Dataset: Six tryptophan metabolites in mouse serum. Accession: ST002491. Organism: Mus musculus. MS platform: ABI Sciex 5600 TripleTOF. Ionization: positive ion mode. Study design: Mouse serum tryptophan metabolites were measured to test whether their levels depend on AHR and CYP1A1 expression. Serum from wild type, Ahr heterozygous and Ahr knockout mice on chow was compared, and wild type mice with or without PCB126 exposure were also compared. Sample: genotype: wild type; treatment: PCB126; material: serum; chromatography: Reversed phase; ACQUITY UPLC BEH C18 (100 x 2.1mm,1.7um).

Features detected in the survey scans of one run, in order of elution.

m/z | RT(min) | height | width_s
236.163 | 10.65 | 5.1e2 | 14
975.030 | 10.69 | 1.9e3 | 21
877.634 | 10.69 | 1.9e3 | 17
873.136 | 10.69 | 1.8e3 | 14
878.125 | 10.69 | 1.8e3 | 10
878.820 | 10.69 | 1.7e3 | 14
981.351 | 10.69 | 1.6e3 | 17
877.731 | 10.69 | 1.6e3 | 14
967.037 | 10.69 | 1.5e3 | 12
879.019 | 10.69 | 1.4e3 | 12
987.571 | 10.69 | 1.4e3 | 12
877.530 | 10.69 | 1.4e3 | 14
983.691 | 10.69 | 1.4e3 | 12
876.134 | 10.69 | 1.4e3 | 10
982.578 | 10.69 | 1.4e3 | 17
980.143 | 10.69 | 1.4e3 | 10
875.231 | 10.69 | 1.3e3 | 17
980.582 | 10.69 | 1.2e3 | 12
978.578 | 10.69 | 1.1e3 | 21
877.430 | 10.69 | 1.0e3 | 21
986.464 | 10.69 | 1.0e3 | 12
984.907 | 10.69 | 1.0e3 | 12
981.579 | 10.69 | 9.7e2 | 19
982.471 | 10.69 | 9.3e2 | 21
960.808 | 10.69 | 8.5e2 | 12
878.327 | 10.69 | 8.3e2 | 12
874.820 | 10.69 | 6.6e2 | 19
991.698 | 10.69 | 6.3e2 | 14
875.032 | 10.69 | 6.1e2 | 17
989.794 | 10.69 | 5.9e2 | 21
982.122 | 10.69 | 5.6e2 | 21
983.246 | 10.69 | 5.3e2 | 26
812.416 | 10.73 | 1.7e3 | 17
956.801 | 10.73 | 1.6e3 | 10
966.919 | 10.73 | 1.3e3 | 12
853.622 | 10.77 | 1.8e3 | 7
949.917 | 10.77 | 6.5e2 | 17
986.372 | 10.81 | 1.1e3 | 14
877.025 | 10.81 | 9.4e2 | 14
986.594 | 10.81 | 9.1e2 | 17
872.336 | 10.85 | 1.8e3 | 12
971.697 | 10.85 | 1.7e3 | 19
877.227 | 10.85 | 1.2e3 | 17
986.815 | 10.85 | 1.2e3 | 17
966.704 | 10.85 | 1.1e3 | 19
876.928 | 10.85 | 1.0e3 | 14
966.588 | 10.85 | 9.6e2 | 14
981.023 | 10.85 | 7.6e2 | 24
979.128 | 10.85 | 7.5e2 | 12
978.245 | 10.89 | 7.5e2 | 14
383.205 | 10.93 | 1.2e3 | 14
257.174 | 10.93 | 9.5e2 | 7
516.299 | 10.93 | 9.5e2 | 17
275.185 | 10.93 | 9.5e2 | 10
498.289 | 10.97 | 1.6e3 | 17
480.278 | 10.97 | 1.5e3 | 19
533.330 | 10.97 | 5.2e2 | 19
425.170 | 10.97 | 3.2e2 | 24
373.184 | 10.97 | 2.0e2 | 14
141.959 | 11.01 | 7.5e2 | 12
237.149 | 11.01 | 6.4e2 | 12
478.198 | 11.01 | 3.7e2 | 10
541.393 | 11.01 | 3.7e2 | 17
241.884 | 11.01 | 2.5e2 | 33
53.016 | 11.01 | 2.3e2 | 36
519.313 | 11.01 | 2.1e2 | 19
112.956 | 11.05 | 1.3e3 | 83
431.263 | 11.05 | 7.5e2 | 10
505.334 | 11.05 | 7.3e2 | 14
413.265 | 11.05 | 4.9e2 | 24
330.196 | 11.05 | 4.7e2 | 14
261.111 | 11.05 | 4.1e2 | 12
118.086 | 11.05 | 4.1e2 | 12
384.295 | 11.05 | 3.4e2 | 12
68.993 | 11.05 | 3.3e2 | 102
385.222 | 11.05 | 3.0e2 | 31
89.939 | 11.05 | 2.9e2 | 86
191.128 | 11.05 | 2.5e2 | 24
258.140 | 11.05 | 2.2e2 | 24
133.929 | 11.05 | 1.8e2 | 26
984.249 | 11.09 | 1.1e3 | 17
984.034 | 11.09 | 6.3e2 | 12
988.686 | 11.09 | 6.2e2 | 17
983.804 | 11.09 | 5.3e2 | 14
985.584 | 11.09 | 4.3e2 | 26
353.230 | 11.09 | 2.6e2 | 26
988.023 | 11.13 | 1.2e3 | 10
988.245 | 11.13 | 1.2e3 | 14
987.138 | 11.13 | 1.1e3 | 12
986.916 | 11.13 | 1.0e3 | 12
981.583 | 11.13 | 7.4e2 | 10
989.582 | 11.13 | 7.0e2 | 12
986.140 | 11.13 | 6.2e2 | 14
991.910 | 11.13 | 6.1e2 | 17
987.361 | 11.13 | 5.9e2 | 12
990.689 | 11.13 | 5.1e2 | 10
986.029 | 11.13 | 4.6e2 | 19
991.020 | 11.13 | 4.5e2 | 17
990.135 | 11.13 | 3.9e2 | 17
998.020 | 11.13 | 2.9e2 | 19
